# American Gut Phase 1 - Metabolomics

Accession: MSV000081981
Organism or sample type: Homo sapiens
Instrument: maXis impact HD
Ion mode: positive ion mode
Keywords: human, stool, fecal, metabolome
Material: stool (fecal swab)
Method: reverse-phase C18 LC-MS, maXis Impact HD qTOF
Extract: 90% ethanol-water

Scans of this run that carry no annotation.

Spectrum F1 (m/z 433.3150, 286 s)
|m/e|int|
|-----|-----|
|414.3009|100|
|415.3046|36|
|339.2687|25|
|201.1640|14|
|215.1808|9|
|321.2564|8|
|161.1329|7|
|76.0400|6|
|175.1492|6|
|340.2736|6|
|121.1021|6|
|158.0826|6|
|147.1161|5|
|254.2023|5|
|239.1815|5|
|189.1633|5|
|213.1669|4|
|119.0858|4|
|145.1025|4|
|149.1326|4|
|416.3066|4|
|159.1159|4|
|177.1263|4|
|187.1490|3|
|199.1484|3|
|133.1001|3|
|175.1129|3|
|227.1782|3|
|163.1473|3|
|135.1184|3|
|185.1302|3|
|229.1564|3|
|252.1582|3|
|217.1619|3|
|211.1470|3|
|95.0849|3|

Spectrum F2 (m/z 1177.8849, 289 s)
|m/e|int|
|-----|-----|
|357.2792|100|
|358.2827|22|
|375.2899|13|
|749.5699|7|
|785.5963|7|
|767.5835|6|
|786.5963|5|
|750.5751|4|
|339.2694|4|
|768.5826|3|
|359.2841|3|
|376.2915|3|
|181.1223|2|
|275.2021|2|
|786.0914|2|
|247.1695|2|

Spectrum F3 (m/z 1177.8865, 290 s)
|m/e|int|
|-----|-----|
|357.2782|100|
|358.2827|19|
|375.2893|16|
|785.5950|11|
|583.2525|10|
|749.5653|10|
|767.5831|9|
|786.6026|8|
|359.2866|6|
|376.2943|6|
|339.2658|4|
|787.5980|4|
|175.1454|4|
|392.1791|3|
|750.5878|3|
|131.0832|3|
|303.1672|3|
|221.1561|3|
|883.3842|3|
|299.1441|3|
|786.0899|3|
|588.8155|2|
|713.3776|2|
|415.2774|2|
|472.2936|2|
|217.1913|2|
|247.1694|2|
|393.2024|2|
|743.2623|2|
|345.2284|2|
|528.5437|2|
|915.1100|2|
|121.0754|2|
|340.2715|2|
|502.0882|2|
|584.2444|2|

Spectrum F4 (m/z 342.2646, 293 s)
|m/e|int|
|-----|-----|
|342.2639|100|
|85.0292|44|
|283.1926|22|
|157.0486|8|
|144.1028|5|
|318.1819|5|
|186.0387|4|
|240.2255|4|
|277.0746|4|
|86.0284|4|
|208.9517|4|
|340.2629|4|
|176.1579|4|
|187.0254|4|
|220.2158|4|
|209.0685|4|
|199.1711|3|
|332.6692|3|
|340.2930|3|
|179.2221|3|
|81.0688|3|
|95.1143|3|
|323.2825|3|
|221.1483|3|
|289.2177|3|
|86.9882|3|
|177.0925|3|
|93.0708|3|
|161.1315|3|
|174.0911|3|
|181.1600|3|
|95.0872|3|
|216.9236|3|
|120.0980|2|
|326.2630|2|
|340.1477|2|

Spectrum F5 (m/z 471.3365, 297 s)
|m/e|int|
|-----|-----|
|171.1381|100|
|453.3053|14|
|172.1422|8|
|454.3104|5|
|133.0874|3|
|89.0601|3|
|471.3358|3|

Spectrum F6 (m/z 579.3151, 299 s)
|m/e|int|
|-----|-----|
|579.3121|100|
|577.3251|44|
|161.1348|5|
|483.2903|5|
|171.1375|5|
|151.0798|5|
|419.1214|5|
|143.0788|4|
|576.3223|4|
|250.1129|4|
|277.9374|4|
|188.0718|4|
|80.0546|4|
|87.0479|4|
|456.2996|4|
|521.2458|3|
|487.1135|3|
|262.1917|3|
|189.1659|3|
|577.7408|3|
|394.3882|3|
|503.3268|3|
|577.2465|3|
|496.3072|3|
|577.4321|3|
|208.1031|3|
|312.6681|3|
|357.0792|3|
|502.2916|3|
|257.1147|3|
|271.1708|3|
|229.1564|3|
|415.6636|3|
|547.3181|3|
|268.1386|3|
|273.2407|3|

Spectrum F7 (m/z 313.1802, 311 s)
|m/e|int|
|-----|-----|
|313.1828|100|
|91.0558|74|
|131.0947|51|
|277.2069|44|
|311.2061|44|
|149.1351|42|
|149.0986|36|
|279.2432|35|
|177.0063|34|
|296.3015|33|
|213.0603|31|
|295.1550|31|
|105.0681|30|
|150.1043|30|
|255.1620|30|
|185.0261|28|
|121.1017|27|
|157.1037|26|
|158.9591|26|
|165.0364|26|
|253.0861|25|
|295.1816|25|
|193.1503|24|
|139.1484|22|
|191.1395|22|
|221.1244|22|
|233.2267|22|
|135.1154|20|
|296.1459|20|
|295.2443|19|

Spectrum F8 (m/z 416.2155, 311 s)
|m/e|int|
|-----|-----|
|119.0858|100|
|135.0811|15|
|120.0893|11|
|281.1404|4|
|129.0549|2|

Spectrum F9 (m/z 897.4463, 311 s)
|m/e|int|
|-----|-----|
|253.1333|100|
|585.2686|66|
|345.1444|50|
|254.1363|31|
|586.2722|26|
|238.1090|19|
|346.1503|10|
|239.1176|9|
|225.1040|5|
|241.1325|5|
|587.2714|5|
|317.1493|3|
|299.1380|3|
|255.1444|3|
|211.1212|2|
|197.0753|2|
|211.0909|2|

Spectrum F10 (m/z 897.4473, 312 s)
|m/e|int|
|-----|-----|
|585.2704|100|
|253.1338|89|
|345.1457|54|
|586.2746|40|
|254.1373|24|
|346.1482|12|
|238.1100|10|
|587.2800|8|
|241.1341|8|
|239.1182|5|
|225.1056|3|
|333.1375|3|
|236.1066|3|
|584.2648|2|

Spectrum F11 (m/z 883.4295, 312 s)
|m/e|int|
|-----|-----|
|253.1340|100|
|585.2709|78|
|345.1432|62|
|586.2741|35|
|254.1386|21|
|346.1511|9|
|238.1137|8|
|587.2751|8|
|241.1339|7|
|236.1084|6|
|614.3617|5|
|881.4669|5|
|223.0881|4|
|242.1364|4|
|239.1133|4|
|327.8408|3|
|398.7074|3|
|587.4376|3|
|333.1482|3|
|553.2681|3|
|880.4175|3|
|573.8395|3|
|221.1427|3|
|145.1043|3|
|195.1151|3|
|359.1215|3|
|712.2960|3|
|327.1475|3|
|704.3481|3|
|321.1511|3|
|457.2464|3|
|881.5181|3|
|310.2821|3|
|375.2119|3|
|199.1108|3|
|207.0541|3|

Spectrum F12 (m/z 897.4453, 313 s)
|m/e|int|
|-----|-----|
|585.2700|100|
|253.1335|76|
|345.1452|52|
|254.1389|35|
|586.2729|31|
|238.1099|14|
|346.1509|8|
|587.2693|6|
|226.1106|5|
|239.1176|4|
|237.0986|3|
|240.1246|3|
|317.1411|3|
|241.1331|3|
|273.1226|2|
|236.1079|2|

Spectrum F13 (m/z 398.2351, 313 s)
|m/e|int|
|-----|-----|
|398.2388|100|
|132.0150|24|
|123.1152|21|
|352.2240|16|
|357.1472|16|
|310.1772|15|
|367.0098|11|
|396.2484|11|
|235.2092|10|
|121.0997|10|
|189.1686|9|
|131.0727|9|
|135.1201|9|
|185.0315|9|
|312.1739|9|
|237.1635|8|
|281.2473|8|
|153.0300|8|
|264.1811|8|
|336.1886|8|
|119.0838|7|
|143.9844|7|
|192.0906|7|
|361.2391|7|
|379.3195|7|
|133.0651|7|
|142.0807|7|
|211.1375|7|
|212.1663|7|
|358.1440|7|
|153.0687|7|
|223.1535|7|
|229.1988|7|
|239.1722|7|
|338.2019|7|
|187.1461|7|

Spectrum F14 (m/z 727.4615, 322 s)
|m/e|int|
|-----|-----|
|415.2811|100|
|433.2923|38|
|725.3333|35|
|416.2796|26|
|358.2811|16|
|323.2576|14|
|335.1671|14|
|724.3215|12|
|357.2863|11|
|417.2860|10|
|133.0877|10|
|133.1042|8|
|487.2335|7|
|359.2800|7|
|667.3276|7|
|434.3114|6|
|605.2934|6|
|321.2434|6|
|724.4556|6|
|163.1465|6|
|144.0828|6|
|227.1224|6|
|618.3073|6|
|145.1003|5|
|180.0958|5|
|716.4413|5|
|725.4418|5|
|280.0521|5|
|616.3154|5|
|721.3238|5|
|306.2485|5|
|324.2615|5|
|426.2715|5|
|543.2360|5|
|545.2479|5|
|124.0799|4|

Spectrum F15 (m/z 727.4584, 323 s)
|m/e|int|
|-----|-----|
|415.2819|100|
|416.2891|26|
|725.3361|16|
|433.2895|14|
|724.3259|11|
|357.2806|10|
|323.2547|9|
|434.2962|6|
|358.2803|5|
|665.3071|4|
|135.1192|4|
|359.2908|4|
|89.0591|4|
|335.1275|2|
|281.1898|2|
|485.2499|2|
|417.2834|2|
|615.0061|2|
|666.3270|2|
|163.1483|2|
|321.2490|2|
|410.3275|2|
|303.6911|2|
|411.3289|2|
|605.2861|2|
|607.3040|2|
|207.0983|2|
|511.3556|2|

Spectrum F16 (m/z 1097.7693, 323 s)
|m/e|int|
|-----|-----|
|357.2792|100|
|785.5919|34|
|358.2827|26|
|786.5977|20|
|375.2888|10|
|339.2682|6|
|359.2866|5|
|787.6035|4|
|195.1365|4|
|243.2090|3|
|215.1811|3|
|261.1821|2|
|340.2688|2|
|767.5778|2|
|175.1495|2|

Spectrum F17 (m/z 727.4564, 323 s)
|m/e|int|
|-----|-----|
|415.2817|100|
|416.2838|26|
|433.2913|11|
|725.3345|10|
|357.2835|10|
|358.2841|8|
|667.3233|6|
|434.2972|6|
|417.2801|4|
|87.0459|3|
|724.4141|3|
|89.0587|3|
|189.1640|3|
|375.2973|3|
|323.2523|3|
|665.3118|3|
|412.3474|3|
|169.0999|2|
|605.2935|2|
|724.2711|2|
|666.3107|2|
|411.3397|2|
|415.2231|2|
|416.0989|2|
|724.3177|2|
|269.2091|2|
|435.2927|2|

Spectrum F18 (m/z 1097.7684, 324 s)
|m/e|int|
|-----|-----|
|357.2782|100|
|785.5941|41|
|358.2836|25|
|786.5991|24|
|375.2876|15|
|339.2695|9|
|622.0321|5|
|787.5988|5|
|359.2825|5|
|275.2022|3|
|215.1768|2|
|768.5775|2|

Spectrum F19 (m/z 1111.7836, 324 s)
|m/e|int|
|-----|-----|
|357.2784|100|
|785.5941|33|
|358.2846|25|
|786.5949|13|
|375.2867|8|
|339.2715|5|
|787.6086|4|
|622.0468|4|
|413.2664|3|
|215.1788|3|
|189.1643|3|
|221.1535|3|
|415.2802|3|
|357.2257|3|
|167.1065|3|
|321.2569|2|
|767.5724|2|
|355.2586|2|
|359.2868|2|

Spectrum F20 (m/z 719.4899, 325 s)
|m/e|int|
|-----|-----|
|357.2788|100|
|355.2643|55|
|373.2739|44|
|358.2834|28|
|337.2523|26|
|374.2788|15|
|356.2657|14|
|161.1311|8|
|285.1807|6|
|243.2126|6|
|375.2816|6|
|225.1635|6|
|359.2885|6|
|171.1379|6|
|413.2637|5|
|339.2694|5|
|149.1308|5|
|408.3110|5|
|175.1506|5|
|645.3257|5|
|338.2513|4|
|183.1216|4|
|129.0697|4|
|173.1331|4|
|133.1013|4|
|217.1597|4|
|247.1703|4|
|340.2688|4|
|181.1228|4|
|195.1301|3|
|95.0862|3|
|199.1496|3|
|636.0611|3|
|81.0701|3|
|226.1673|3|
|297.2238|3|

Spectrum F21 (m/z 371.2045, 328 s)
|m/e|int|
|-----|-----|
|371.2045|100|
|355.2587|5|
|85.0282|5|
|193.8759|4|
|149.1304|3|
|144.1034|3|
|203.1747|3|
|311.1799|3|
|143.1033|3|
|93.0707|3|
|159.1184|3|
|116.0548|3|
|252.1577|3|
|293.1852|3|
|77.0068|2|
|193.1586|2|
|255.2144|2|
|349.0406|2|
|121.1064|2|
|239.1581|2|
|312.2175|2|
|363.1758|2|
|135.1063|2|
|189.1605|2|
|357.2809|2|
|129.0556|2|
|134.1069|2|
|346.2141|2|
|211.9638|2|
|191.1440|2|
|268.2474|2|
|307.1719|2|
|309.2060|2|
|141.0832|2|
|145.1009|2|
|147.1205|2|

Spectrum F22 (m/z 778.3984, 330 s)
|m/e|int|
|-----|-----|
|313.2744|100|
|778.4023|65|
|532.3035|46|
|533.3076|27|
|152.0729|24|
|314.2806|22|
|760.3863|21|
|122.0630|17|
|188.0922|16|
|397.3096|15|
|580.3231|13|
|514.2869|13|
|220.0451|11|
|415.3211|11|
|106.0664|10|
|170.0842|10|
|776.5111|9|
|742.3662|8|
|454.3923|8|
|350.1437|8|
|401.1668|7|
|134.0644|7|
|294.0763|7|
|383.3280|7|
|189.1018|6|
|534.3094|6|
|206.1070|6|
|391.1791|6|
|729.3192|5|
|107.0736|5|
|562.3229|5|
|160.0851|5|
|365.3221|5|
|313.1618|5|
|741.4746|5|
|399.3482|5|

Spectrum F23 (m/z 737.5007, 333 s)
|m/e|int|
|-----|-----|
|737.5029|100|
|133.0873|5|
|297.1852|5|
|439.2070|4|
|735.3130|4|
|417.2254|4|
|679.3713|3|
|379.1898|3|
|197.1326|3|
|733.5540|3|
|734.4756|3|
|131.0858|2|
|178.1232|2|
|419.2790|2|
|426.3242|2|
|526.2407|2|
|560.3175|2|
|621.3870|2|
|657.3416|2|
|718.5161|2|
|555.2718|2|
|735.4858|2|
|619.2333|2|
|658.3474|2|
|145.0862|2|
|355.2408|2|
|251.1757|2|
|357.2192|2|
|391.2387|2|
|439.1741|2|
|499.2328|2|
|343.2190|2|
|468.7884|2|
|561.2486|2|
|281.1555|2|
|719.3958|2|

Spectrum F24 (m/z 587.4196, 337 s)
|m/e|int|
|-----|-----|
|199.1696|100|
|569.3897|20|
|587.4198|17|
|200.1733|13|
|570.3910|6|
|89.0599|5|
|133.0860|5|
|177.1138|2|

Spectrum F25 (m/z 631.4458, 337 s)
|m/e|int|
|-----|-----|
|199.1697|100|
|631.4455|15|
|200.1730|14|
|613.4174|11|
|89.0603|6|
|133.0867|5|
|614.4201|3|
|177.1107|2|

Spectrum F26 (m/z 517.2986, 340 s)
|m/e|int|
|-----|-----|
|517.3003|100|
|184.0740|66|
|104.1071|24|
|124.9998|8|
|459.3022|7|
|199.1732|7|
|258.1102|5|
|502.3258|4|
|121.0996|4|
|227.1998|3|
|203.1791|3|
|337.2729|3|
|185.0718|3|
|503.3091|3|
|95.0872|3|
|394.1071|2|
|271.2128|2|
|515.3475|2|
|201.1633|2|
|363.2003|2|
|99.0810|2|
|200.1746|2|
|493.1554|2|
|515.1446|2|
|454.1694|2|
|189.1310|2|
|163.1526|2|
|466.3112|2|
|89.0574|1|
|172.1282|1|
|363.1556|1|
|133.0829|1|
|117.0725|1|
|263.1987|1|
|476.3139|1|
|491.2008|1|

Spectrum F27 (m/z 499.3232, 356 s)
|m/e|int|
|-----|-----|
|184.0735|100|
|496.3387|78|
|497.3453|61|
|104.1072|40|
|497.2780|11|
|499.3280|9|
|124.9984|8|
|185.0759|7|
|314.2813|6|
|161.1344|5|
|258.1072|4|
|478.3221|4|
|321.2434|4|
|105.1083|4|
|313.2743|3|
|186.0784|3|
|133.1008|3|
|337.2731|3|
|338.2760|3|
|479.3275|3|
|496.2569|3|
|86.0958|3|
|109.1007|3|
|433.2014|2|
|261.2309|2|
|177.1161|2|
|98.9893|2|
|367.1692|2|
|257.2509|2|

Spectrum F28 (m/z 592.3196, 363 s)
|m/e|int|
|-----|-----|
|301.1552|100|
|180.1017|23|
|303.1698|20|
|466.2334|18|
|299.1403|15|
|302.1566|13|
|577.1337|4|
|133.0852|4|
|589.3068|4|
|89.0609|4|
|273.1608|4|
|181.1050|4|
|300.1428|4|
|589.3544|4|
|102.0684|3|
|304.1736|3|
|592.3230|3|
|213.1049|3|
|124.0754|3|
|467.2401|3|
|289.2144|2|
|242.1420|2|
|259.1449|2|
|214.1460|2|

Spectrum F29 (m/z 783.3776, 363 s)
|m/e|int|
|-----|-----|
|783.3749|100|
|781.3973|76|
|723.3492|28|
|721.3763|18|
|722.3776|18|
|543.2964|17|
|483.2701|16|
|724.3619|12|
|481.2980|11|
|603.3348|11|
|779.3992|9|
|663.3314|9|
|541.3131|9|
|663.3832|8|
|780.4722|8|
|89.0622|8|
|779.5302|8|
|780.3896|8|
|601.3354|8|
|661.3561|8|
|147.1149|7|
|423.2552|7|
|725.3737|6|
|131.0862|6|
|173.1329|6|
|199.1660|6|
|662.3712|6|
|781.1279|5|
|155.1047|5|
|163.1038|5|
|87.0475|5|
|91.0529|5|
|780.5359|5|
|133.0963|5|
|559.3290|5|
|159.1181|5|

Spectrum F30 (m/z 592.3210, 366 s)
|m/e|int|
|-----|-----|
|301.1554|100|
|180.1026|25|
|303.1711|25|
|302.1589|19|
|466.2336|9|
|273.1602|6|
|592.3185|5|
|299.1404|5|
|304.1747|5|
|133.0856|5|
|589.3234|3|
|467.2340|3|
|124.0775|3|
|89.0598|3|
|227.1163|2|

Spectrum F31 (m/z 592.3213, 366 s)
|m/e|int|
|-----|-----|
|301.1550|100|
|303.1693|31|
|180.1027|25|
|302.1581|16|
|466.2335|11|
|592.3203|6|
|133.0863|6|
|89.0608|6|
|299.1406|5|
|181.1065|5|
|273.1608|5|
|304.1747|4|
|467.2330|4|
|177.1113|3|
|124.0786|3|
|259.1446|2|

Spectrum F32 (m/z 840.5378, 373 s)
|m/e|int|
|-----|-----|
|840.5394|100|
|837.5038|7|
|838.0038|5|
|227.2012|4|
|838.5084|3|
|639.3591|3|
|836.5844|2|
|228.2037|2|
|133.0863|2|
|837.5848|1|

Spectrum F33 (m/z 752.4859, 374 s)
|m/e|int|
|-----|-----|
|752.4857|100|
|749.4512|4|
|749.9501|3|
|551.3034|3|
|227.2008|3|
|133.0860|2|
|750.4550|2|
|228.2034|1|
|89.0598|1|

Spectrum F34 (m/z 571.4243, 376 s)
|m/e|int|
|-----|-----|
|227.2008|100|
|228.2044|16|
|553.3950|14|
|571.4249|10|
|554.3981|5|
|133.0861|5|
|89.0601|4|
|177.1123|3|

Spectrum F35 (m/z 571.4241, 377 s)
|m/e|int|
|-----|-----|
|227.2010|100|
|228.2045|14|
|553.3948|14|
|571.4247|9|
|554.3986|5|
|133.0862|4|
|89.0601|4|
|177.1121|2|

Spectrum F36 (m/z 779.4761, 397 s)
|m/e|int|
|-----|-----|
|779.4771|100|
|227.1992|9|
|777.4940|8|
|228.2064|8|
|723.3978|4|
|776.4689|4|
|325.2659|4|
|603.3494|4|
|775.5482|3|
|776.9260|3|
|776.5253|3|
|177.1168|3|
|133.0875|3|
|775.5048|3|
|247.2011|3|
|775.9875|3|
|721.3995|2|
|777.4246|2|
|89.0588|2|
|776.8226|2|
|777.9515|2|
|776.4094|2|
|543.3082|2|
|326.2834|2|
|483.3154|2|
|725.9309|2|
|117.0912|2|
|481.2922|2|
|87.0426|2|
|133.1051|2|
|777.3679|2|
|171.1112|2|
|663.3644|2|
|405.2654|2|
|776.3214|2|
|223.1468|2|

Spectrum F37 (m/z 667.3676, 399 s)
|m/e|int|
|-----|-----|
|667.3666|100|
|227.2013|87|
|607.3444|34|
|665.3888|22|
|325.2745|16|
|547.3201|16|
|608.3508|15|
|427.2812|11|
|487.3000|7|
|228.2020|7|
|664.3775|7|
|605.3676|7|
|664.4679|6|
|177.1146|6|
|488.3077|4|
|189.1609|4|
|548.3242|4|
|609.3588|4|
|135.1156|4|
|161.1382|4|
|131.0809|3|
|367.2574|3|
|485.3212|3|
|144.0771|3|
|551.3223|3|
|604.3514|3|
|95.0516|3|
|105.0709|3|
|657.3820|3|
|523.4734|3|
|284.2650|3|
|545.3371|3|
|133.0983|3|
|173.1329|3|
|283.2649|3|
|254.1433|2|

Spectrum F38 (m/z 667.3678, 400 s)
|m/e|int|
|-----|-----|
|667.3658|100|
|665.3846|46|
|607.3467|41|
|227.2021|39|
|547.3234|15|
|487.3006|12|
|325.2740|11|
|605.3666|10|
|608.3478|9|
|664.3726|9|
|664.4246|8|
|133.0866|8|
|664.4682|7|
|427.2789|7|
|545.3430|6|
|609.3609|6|
|485.3328|5|
|548.3232|5|
|665.4645|4|
|664.5408|4|
|228.2072|4|
|367.2577|4|
|117.0617|4|
|488.3099|4|
|291.2294|4|
|89.0611|4|
|177.1129|4|
|201.1621|4|
|523.4843|4|
|546.3452|4|
|99.0472|4|
|663.8918|4|
|173.1350|3|
|203.1790|3|
|656.3984|3|
|283.2654|3|

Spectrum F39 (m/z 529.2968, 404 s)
|m/e|int|
|-----|-----|
|529.2982|100|
|255.2317|50|
|457.2758|18|
|256.2360|10|
|89.0597|8|
|133.0878|6|
|303.1021|4|
|458.2796|3|
|526.3777|3|
|227.2016|3|
|221.1377|3|
|250.1717|3|
|519.8662|2|
|510.4040|2|
|177.1113|2|
|85.1006|2|
|526.4534|2|
|258.1104|2|
|243.1558|2|
|271.2772|2|
|211.2065|2|
|509.4058|2|
|527.4338|2|
|121.0663|2|
|254.1516|2|
|291.2281|2|
|337.7378|2|
|387.3120|2|
|483.2769|2|
|232.1306|2|
|457.2150|2|
|274.1962|1|
|487.1821|1|

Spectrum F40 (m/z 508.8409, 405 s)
|m/e|int|
|-----|-----|
|227.2020|100|
|255.2319|92|
|507.2916|20|
|133.0861|18|
|256.2360|18|
|228.2050|12|
|89.0588|6|
|177.1183|5|
|221.1437|5|
|500.3315|4|
|229.2061|4|
|232.1296|3|
|109.1012|3|
|508.8405|3|
|142.0274|3|
|447.2731|3|
|211.2060|2|
|465.3399|2|
|188.1033|2|
|205.1044|2|
